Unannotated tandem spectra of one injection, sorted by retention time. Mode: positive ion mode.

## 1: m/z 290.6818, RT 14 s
70.0668 -- 17
84.0807 -- 21
110.0713 -- 100
129.1019 -- 29
156.0764 -- 21
176.9391 -- 8
206.9654 -- 8
216.9497 -- 6
231.1243 -- 48
238.1655 -- 9
249.1390 -- 7
250.9355 -- 11
266.1611 -- 18
284.1735 -- 22

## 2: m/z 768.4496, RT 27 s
147.0755 -- 7
244.1292 -- 41
488.8027 -- 6
489.3021 -- 4
519.3148 -- 8
561.8382 -- 4
632.8900 -- 9
633.3878 -- 6
646.8879 -- 29
647.3895 -- 21
647.8900 -- 7
759.9377 -- 5
760.4393 -- 6
768.4493 -- 100

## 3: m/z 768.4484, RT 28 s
147.0759 -- 7
244.1286 -- 39
245.1331 -- 6
266.1236 -- 5
488.7979 -- 4
519.3110 -- 6
632.8926 -- 9
633.3933 -- 4
646.8875 -- 24
647.3875 -- 20
647.8890 -- 8
759.9377 -- 6
760.4368 -- 4
768.4486 -- 100

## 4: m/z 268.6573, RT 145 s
84.0817 -- 54
86.0966 -- 18
120.0780 -- 14
129.1019 -- 100
130.0821 -- 6
130.1056 -- 7
195.1116 -- 6
240.1283 -- 5

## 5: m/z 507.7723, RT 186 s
70.0660 -- 21
110.0706 -- 19
155.0934 -- 23
217.1176 -- 100
266.1263 -- 29
314.1704 -- 89
315.1782 -- 14
345.1689 -- 24
346.1498 -- 26
363.1775 -- 38
473.2245 -- 27
474.2090 -- 50
476.2597 -- 17
491.2352 -- 15

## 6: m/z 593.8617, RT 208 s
86.0967 -- 21
129.1017 -- 18
131.1175 -- 29
226.1199 -- 10
226.1542 -- 27
230.1481 -- 11
242.1489 -- 26
279.1329 -- 100
280.1359 -- 16
455.2960 -- 13
473.2907 -- 13
536.3533 -- 11
554.3651 -- 21
593.8598 -- 16

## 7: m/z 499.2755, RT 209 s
86.0966 -- 28
110.0710 -- 42
129.1016 -- 38
131.1174 -- 30
235.1183 -- 15
242.1495 -- 14
244.1281 -- 21
263.1377 -- 100
264.1415 -- 18
382.1862 -- 15
400.1968 -- 16
434.2228 -- 15
466.2762 -- 18
494.2706 -- 20

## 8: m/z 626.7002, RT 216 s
132.1017 -- 8
215.1377 -- 7
226.1185 -- 9
231.1695 -- 7
243.1342 -- 6
478.9902 -- 7
519.3087 -- 11
541.0097 -- 15
549.6442 -- 12
549.9716 -- 7
550.3088 -- 6
623.0300 -- 100
624.0307 -- 92
625.0314 -- 9

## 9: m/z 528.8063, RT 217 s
70.0657 -- 8
129.1019 -- 27
181.0963 -- 16
209.0917 -- 10
279.1332 -- 100
280.1363 -- 17
319.2051 -- 7
367.7308 -- 7
375.7458 -- 8
376.1974 -- 7
410.2393 -- 8
420.2227 -- 9
438.2346 -- 18
528.8064 -- 13

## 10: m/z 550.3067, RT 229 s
86.0956 -- 26
102.0532 -- 11
156.1045 -- 13
175.1177 -- 24
183.1134 -- 37
201.1223 -- 100
202.1243 -- 13
228.1320 -- 16
229.1169 -- 23
244.0927 -- 12
288.2011 -- 14
401.2867 -- 22
515.3304 -- 17
548.3535 -- 20

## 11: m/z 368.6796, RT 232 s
86.0969 -- 87
223.0382 -- 29
241.0480 -- 34
286.0713 -- 31
296.0535 -- 95
297.0583 -- 33
312.1370 -- 50
314.0630 -- 100
349.1526 -- 27
351.1207 -- 35
355.1672 -- 27
365.1107 -- 61
367.1646 -- 88
368.6792 -- 61

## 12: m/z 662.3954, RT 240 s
141.1033 -- 13
169.0973 -- 19
199.1059 -- 13
200.1382 -- 11
227.1013 -- 15
228.1337 -- 19
244.1269 -- 10
316.1615 -- 11
341.1792 -- 13
344.1813 -- 69
515.3265 -- 22
622.0241 -- 41
659.3351 -- 25
662.3974 -- 100

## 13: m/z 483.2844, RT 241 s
70.0660 -- 16
86.0964 -- 11
126.0545 -- 6
167.1174 -- 6
183.1475 -- 31
195.1112 -- 9
211.1430 -- 25
215.1380 -- 100
216.1395 -- 15
294.1798 -- 11
308.1951 -- 18
312.1887 -- 9
391.2321 -- 12
409.2432 -- 13

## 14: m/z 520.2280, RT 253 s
136.0742 -- 32
391.6783 -- 38
392.1793 -- 19
394.1921 -- 42
394.6931 -- 21
422.1987 -- 14
430.1844 -- 13
463.2099 -- 13
475.7226 -- 100
476.2235 -- 61
476.7259 -- 24
511.7139 -- 45
512.2162 -- 30
520.2277 -- 22

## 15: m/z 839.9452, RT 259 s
136.0743 -- 23
147.0748 -- 9
185.1634 -- 22
213.1583 -- 28
217.1315 -- 13
244.1273 -- 100
245.1284 -- 20
376.2202 -- 9
652.3381 -- 17
652.8400 -- 14
733.8700 -- 11
734.3702 -- 10
816.4296 -- 8
839.9440 -- 22

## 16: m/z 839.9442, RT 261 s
136.0750 -- 28
147.0747 -- 12
185.1625 -- 20
213.1571 -- 25
217.1312 -- 14
244.1267 -- 100
245.1282 -- 18
376.2210 -- 9
652.3386 -- 17
652.8383 -- 11
733.8691 -- 11
734.3659 -- 8
816.4260 -- 7
839.9385 -- 12

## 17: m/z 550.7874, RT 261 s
70.0647 -- 11
136.0744 -- 28
155.0796 -- 25
183.1460 -- 35
184.1521 -- 14
213.0868 -- 12
217.1309 -- 18
230.1118 -- 100
235.1424 -- 16
245.1259 -- 15
252.1319 -- 15
337.2197 -- 43
338.2246 -- 11
365.2185 -- 17

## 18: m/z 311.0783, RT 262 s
92.0490 -- 15
108.0434 -- 36
127.0480 -- 3
141.0509 -- 4
154.0593 -- 11
155.0669 -- 8
156.0098 -- 42
156.0751 -- 100
157.0785 -- 7
173.0563 -- 7
218.0206 -- 9
230.0758 -- 5
245.1009 -- 13
311.0778 -- 22

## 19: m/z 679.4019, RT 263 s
116.0695 -- 9
120.0796 -- 8
211.1418 -- 5
213.1214 -- 100
214.1241 -- 14
217.1319 -- 14
219.1475 -- 6
245.1258 -- 19
247.1427 -- 7
308.1942 -- 5
316.1634 -- 5
360.1900 -- 13
431.2243 -- 6
638.3499 -- 5

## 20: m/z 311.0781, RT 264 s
92.0488 -- 17
108.0435 -- 36
125.0570 -- 3
127.0490 -- 4
141.0506 -- 4
154.0593 -- 10
155.0667 -- 7
156.0098 -- 36
156.0752 -- 100
157.0782 -- 7
173.0565 -- 7
218.0215 -- 8
245.1013 -- 10
311.0783 -- 17

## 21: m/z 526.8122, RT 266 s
70.0662 -- 36
127.0857 -- 25
132.0997 -- 23
155.0783 -- 39
183.1475 -- 76
211.1414 -- 32
313.6908 -- 24
342.2007 -- 70
390.7298 -- 63
391.2266 -- 31
404.7258 -- 100
405.2247 -- 61
410.2507 -- 36
467.2708 -- 30

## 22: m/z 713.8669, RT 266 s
86.0949 -- 7
120.0762 -- 5
129.1011 -- 5
136.0762 -- 4
147.0753 -- 14
155.0905 -- 4
212.1020 -- 7
226.1169 -- 4
228.1049 -- 5
244.1269 -- 100
245.1293 -- 15
281.1271 -- 4
337.2193 -- 6
338.2242 -- 6

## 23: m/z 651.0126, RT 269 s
70.0658 -- 9
120.0793 -- 95
129.1012 -- 13
141.1003 -- 21
169.0948 -- 20
186.1219 -- 9
199.1059 -- 17
217.1313 -- 37
219.1466 -- 100
220.1506 -- 17
227.1011 -- 42
245.1266 -- 17
247.1412 -- 52
326.1688 -- 22

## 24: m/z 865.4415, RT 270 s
136.0748 -- 11
183.1482 -- 11
200.0993 -- 12
213.0836 -- 8
230.1111 -- 100
231.1121 -- 10
249.1604 -- 12
337.2209 -- 26
365.2166 -- 22
594.3202 -- 22
595.3210 -- 11
609.3345 -- 12
728.3855 -- 11
838.4363 -- 14

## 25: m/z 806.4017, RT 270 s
141.1007 -- 12
169.0952 -- 23
199.1054 -- 10
227.1005 -- 49
265.1523 -- 11
316.1627 -- 14
326.1682 -- 43
473.2345 -- 10
491.2462 -- 85
492.2488 -- 23
542.2568 -- 13
638.3138 -- 12
641.3244 -- 22
806.4017 -- 100

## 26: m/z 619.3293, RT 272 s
120.0794 -- 81
204.1327 -- 15
217.1319 -- 32
219.1472 -- 100
220.1508 -- 14
227.1008 -- 38
245.1262 -- 20
247.1419 -- 56
326.1686 -- 30
351.1996 -- 23
460.7422 -- 16
477.9855 -- 20
540.0013 -- 48
558.0126 -- 18

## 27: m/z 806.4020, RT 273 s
141.1007 -- 17
169.0952 -- 30
199.1059 -- 14
227.1010 -- 64
265.1514 -- 14
316.1641 -- 17
326.1671 -- 54
327.1718 -- 13
491.2458 -- 96
492.2487 -- 23
542.2551 -- 14
638.3117 -- 14
641.3253 -- 21
806.4027 -- 100

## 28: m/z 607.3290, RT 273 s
70.0654 -- 9
136.0743 -- 17
155.0799 -- 9
183.1476 -- 13
185.1626 -- 16
213.0859 -- 12
213.1576 -- 16
217.1313 -- 14
230.1118 -- 100
231.1136 -- 9
245.1275 -- 11
252.1327 -- 9
337.2225 -- 30
365.2153 -- 19

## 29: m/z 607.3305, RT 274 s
133.0611 -- 8
136.0755 -- 18
155.0800 -- 12
183.1479 -- 14
185.1629 -- 20
213.0868 -- 10
213.1566 -- 10
217.1327 -- 13
230.1122 -- 100
245.1272 -- 10
252.1328 -- 9
337.2207 -- 24
365.2177 -- 13
594.3206 -- 8

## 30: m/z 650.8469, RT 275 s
155.0809 -- 10
173.1278 -- 15
183.1482 -- 12
201.1228 -- 34
213.0852 -- 13
230.1121 -- 100
231.1149 -- 11
245.1256 -- 7
252.1317 -- 8
300.1897 -- 23
337.2217 -- 28
365.2157 -- 20
594.3210 -- 10
609.3360 -- 8

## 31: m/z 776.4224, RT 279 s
230.1120 -- 17
245.1121 -- 100
246.1136 -- 12
296.1960 -- 15
331.1610 -- 12
342.1786 -- 10
355.1633 -- 9
455.2621 -- 11
583.3217 -- 30
584.3203 -- 12
626.3503 -- 14
707.4045 -- 11
725.4185 -- 25
726.4211 -- 11

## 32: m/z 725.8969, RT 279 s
197.1278 -- 12
230.1129 -- 13
245.1121 -- 100
246.1150 -- 11
296.1970 -- 13
342.1802 -- 9
355.1619 -- 11
395.2650 -- 14
525.3019 -- 9
583.3229 -- 24
584.3267 -- 14
606.3558 -- 9
624.3710 -- 17
625.3741 -- 7

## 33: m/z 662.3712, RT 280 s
197.1276 -- 7
199.1072 -- 7
245.1125 -- 100
246.1154 -- 11
298.1754 -- 21
342.1805 -- 14
355.1599 -- 7
397.2445 -- 24
398.2473 -- 7
455.2644 -- 13
496.3115 -- 26
497.3148 -- 7
583.3221 -- 19
584.3257 -- 8

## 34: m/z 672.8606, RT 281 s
169.1323 -- 26
171.1127 -- 24
197.1272 -- 36
199.1072 -- 32
245.1123 -- 100
246.1163 -- 11
296.1945 -- 28
298.1751 -- 59
369.2471 -- 13
397.2431 -- 47
496.3135 -- 31
497.3170 -- 12
583.3204 -- 15
672.8582 -- 25

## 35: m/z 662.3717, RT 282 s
199.1074 -- 9
245.1127 -- 100
246.1177 -- 11
296.1969 -- 7
297.1904 -- 7
298.1760 -- 24
342.1805 -- 20
397.2450 -- 29
427.2738 -- 8
455.2643 -- 12
496.3134 -- 25
497.3153 -- 7
583.3225 -- 21
622.0276 -- 21

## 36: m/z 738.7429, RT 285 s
136.0758 -- 16
185.1645 -- 18
211.1435 -- 12
213.1585 -- 16
217.1335 -- 9
226.1194 -- 10
229.1545 -- 55
230.1588 -- 8
245.1272 -- 7
326.2080 -- 100
327.2100 -- 19
340.1607 -- 21
441.3102 -- 9
453.2437 -- 7

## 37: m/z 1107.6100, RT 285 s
213.1597 -- 3
229.1544 -- 13
326.2073 -- 100
327.2111 -- 16
328.2125 -- 2
340.1608 -- 4
453.2444 -- 3
778.4448 -- 3
887.9651 -- 2
888.4695 -- 3
944.5107 -- 5
945.0113 -- 6
945.5101 -- 3
1107.6090 -- 12

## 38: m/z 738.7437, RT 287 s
86.0986 -- 7
136.0749 -- 19
185.1667 -- 18
213.1602 -- 16
217.1299 -- 5
226.1213 -- 9
229.1550 -- 49
230.1590 -- 9
245.1244 -- 5
261.1232 -- 6
326.2072 -- 100
327.2097 -- 17
340.1611 -- 13
453.2502 -- 5

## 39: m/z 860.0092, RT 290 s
169.1343 -- 61
197.1288 -- 42
230.1144 -- 64
231.1711 -- 36
240.0987 -- 32
258.1093 -- 78
437.2052 -- 31
441.3080 -- 37
615.8749 -- 36
730.9551 -- 44
731.4569 -- 39
850.5008 -- 34
851.0042 -- 37
860.0088 -- 100

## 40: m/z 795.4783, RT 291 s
86.0973 -- 21
183.1502 -- 28
199.1083 -- 31
209.0926 -- 28
211.1450 -- 30
227.1037 -- 26
231.1715 -- 46
280.1667 -- 37
326.1730 -- 33
393.2516 -- 27
439.2576 -- 24
441.3099 -- 32
680.3964 -- 22
795.4786 -- 100

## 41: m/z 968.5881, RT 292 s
298.1776 -- 9
369.2519 -- 3
376.2253 -- 4
397.2470 -- 23
398.2509 -- 5
468.3214 -- 5
473.2786 -- 100
474.2818 -- 27
475.2846 -- 5
496.3157 -- 31
497.3187 -- 9
572.3480 -- 7
593.3690 -- 3
968.5870 -- 36

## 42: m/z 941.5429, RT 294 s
136.0763 -- 40
181.0985 -- 29
231.1715 -- 16
292.1316 -- 84
293.1343 -- 14
421.1754 -- 73
422.1789 -- 16
441.3115 -- 29
730.3818 -- 20
730.9584 -- 20
731.4603 -- 19
825.9612 -- 19
826.4612 -- 15
941.5421 -- 100

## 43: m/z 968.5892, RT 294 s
296.1977 -- 4
298.1780 -- 10
369.2519 -- 3
376.2254 -- 4
397.2478 -- 22
398.2512 -- 4
468.3225 -- 5
473.2800 -- 100
474.2827 -- 27
475.2845 -- 6
496.3165 -- 31
497.3206 -- 8
572.3498 -- 6
968.5869 -- 29

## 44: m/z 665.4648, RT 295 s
183.1504 -- 59
184.1542 -- 8
211.1456 -- 89
212.1481 -- 11
245.1877 -- 14
306.2201 -- 7
324.2303 -- 19
342.2415 -- 100
343.2451 -- 20
421.2840 -- 12
455.3275 -- 8
552.3804 -- 7
622.0341 -- 6
665.4648 -- 60

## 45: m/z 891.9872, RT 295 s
227.1038 -- 51
230.1149 -- 33
296.1988 -- 34
326.1740 -- 40
331.1634 -- 34
395.2675 -- 26
475.2262 -- 83
476.2295 -- 20
583.3292 -- 71
584.3323 -- 24
626.3563 -- 39
707.4154 -- 39
725.4257 -- 100
726.4283 -- 41

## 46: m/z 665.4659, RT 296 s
183.1506 -- 68
184.1538 -- 7
211.1456 -- 100
212.1483 -- 12
245.1881 -- 16
306.2195 -- 7
324.2311 -- 18
342.2417 -- 96
343.2454 -- 20
421.2857 -- 13
455.3275 -- 10
534.3696 -- 6
552.3800 -- 9
665.4663 -- 53

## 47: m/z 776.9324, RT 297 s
199.1094 -- 38
227.1047 -- 100
249.1290 -- 24
298.1787 -- 40
326.1742 -- 54
342.1847 -- 18
397.2486 -- 56
455.2698 -- 23
475.2266 -- 85
476.2311 -- 22
496.3179 -- 71
497.3206 -- 20
583.3295 -- 64
584.3323 -- 24

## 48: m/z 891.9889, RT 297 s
227.1057 -- 67
230.1146 -- 50
249.1289 -- 29
296.2001 -- 40
326.1740 -- 53
331.1653 -- 49
395.2692 -- 29
455.2700 -- 31
475.2264 -- 97
583.3283 -- 91
626.3533 -- 45
707.4148 -- 47
725.4251 -- 100
726.4302 -- 37

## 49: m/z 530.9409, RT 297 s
70.0665 -- 31
150.0591 -- 36
169.1355 -- 100
171.1145 -- 37
171.1502 -- 58
197.1295 -- 52
199.1097 -- 26
199.1448 -- 40
424.1902 -- 30
445.7491 -- 32
497.2587 -- 26
497.5914 -- 32
509.2609 -- 46
523.2626 -- 30

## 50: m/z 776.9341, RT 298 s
199.1096 -- 45
227.1047 -- 100
249.1288 -- 24
298.1796 -- 43
326.1747 -- 52
342.1846 -- 20
397.2491 -- 58
455.2698 -- 30
475.2274 -- 72
476.2301 -- 17
496.3188 -- 62
497.3220 -- 19
583.3305 -- 58
584.3324 -- 22

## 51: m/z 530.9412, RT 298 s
70.0669 -- 51
169.1355 -- 100
171.1149 -- 49
171.1505 -- 59
197.1294 -- 63
199.1094 -- 37
199.1464 -- 38
296.2043 -- 35
410.1980 -- 30
424.1892 -- 33
445.7484 -- 33
497.2570 -- 33
497.5935 -- 36
509.2614 -- 50

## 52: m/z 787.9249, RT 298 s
171.1149 -- 22
197.1312 -- 26
199.1088 -- 65
227.1049 -- 44
296.2003 -- 40
298.1795 -- 91
326.1740 -- 25
397.2479 -- 100
398.2503 -- 23
475.2253 -- 53
496.3186 -- 75
497.3215 -- 21
583.3284 -- 26
787.9218 -- 28

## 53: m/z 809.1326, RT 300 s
197.1297 -- 10
245.1159 -- 100
246.1200 -- 14
296.1982 -- 11
342.1871 -- 15
453.2509 -- 13
455.2689 -- 18
472.2957 -- 10
566.3381 -- 35
567.3422 -- 10
583.3324 -- 45
584.3340 -- 13
602.3470 -- 10
638.3585 -- 11

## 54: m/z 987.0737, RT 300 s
245.1160 -- 100
246.1186 -- 13
342.1849 -- 11
355.1629 -- 6
356.1498 -- 6
373.1755 -- 6
455.2682 -- 11
472.2927 -- 7
486.2759 -- 5
583.3298 -- 36
584.3389 -- 13
751.4413 -- 9
827.4405 -- 28
828.4404 -- 12

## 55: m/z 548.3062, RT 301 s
86.0978 -- 48
120.0824 -- 41
136.0773 -- 100
165.0564 -- 74
182.0834 -- 84
183.1517 -- 35
211.1462 -- 20
229.1039 -- 23
339.2073 -- 63
342.1894 -- 34
347.1766 -- 21
410.2453 -- 57
470.2498 -- 41
541.2880 -- 53

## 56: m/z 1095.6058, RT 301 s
339.2076 -- 21
410.2458 -- 16
470.2499 -- 23
541.2875 -- 34
557.3168 -- 13
670.4019 -- 13
688.3575 -- 33
689.3607 -- 12
783.4888 -- 10
801.4440 -- 36
802.4464 -- 16
914.5298 -- 29
915.5335 -- 15
1095.6055 -- 100

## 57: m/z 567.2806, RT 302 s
136.0783 -- 26
349.6585 -- 31
363.6843 -- 22
406.2021 -- 58
406.7053 -- 22
420.2247 -- 31
429.2034 -- 51
429.7088 -- 30
462.7426 -- 27
463.2424 -- 22
485.7476 -- 80
486.2484 -- 64
501.7599 -- 22
567.2809 -- 100

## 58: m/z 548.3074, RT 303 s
86.0981 -- 64
120.0826 -- 48
136.0778 -- 100
165.0568 -- 74
182.0844 -- 66
183.1529 -- 44
201.1072 -- 18
229.1026 -- 26
339.2081 -- 68
342.1885 -- 39
347.1789 -- 21
410.2469 -- 53
470.2524 -- 32
541.2882 -- 45

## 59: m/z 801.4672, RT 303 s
169.1356 -- 85
183.1511 -- 47
197.1323 -- 20
211.1466 -- 35
338.1399 -- 75
342.2436 -- 71
343.2456 -- 16
409.2136 -- 62
410.2162 -- 16
437.2090 -- 100
438.2128 -- 19
550.2939 -- 29
681.4313 -- 16
799.4920 -- 14

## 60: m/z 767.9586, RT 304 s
199.1096 -- 41
227.1055 -- 100
231.1740 -- 23
298.1794 -- 38
326.1756 -- 59
342.1873 -- 19
397.2509 -- 61
455.2735 -- 25
457.2722 -- 84
458.2789 -- 24
496.3195 -- 55
497.3248 -- 20
583.3317 -- 58
584.3360 -- 20

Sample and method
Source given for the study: food fermentation metagenome
Instrument: maXis
Preparation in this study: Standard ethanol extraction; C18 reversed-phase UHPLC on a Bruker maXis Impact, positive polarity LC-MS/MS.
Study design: Untargeted metabolomics of a wide range of commercial cheeses from the Global FoodOmics project, extracted with ethanol. The design compares cheese types and styles, with blanks and standards as controls.
Method: C18 RP-UHPLC, positive, maXis Impact
Material: gouda cheese
Extract: ethanol
Food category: Cheese_NFS
Project: GFOP - Food - Plate7 cheese
MassIVE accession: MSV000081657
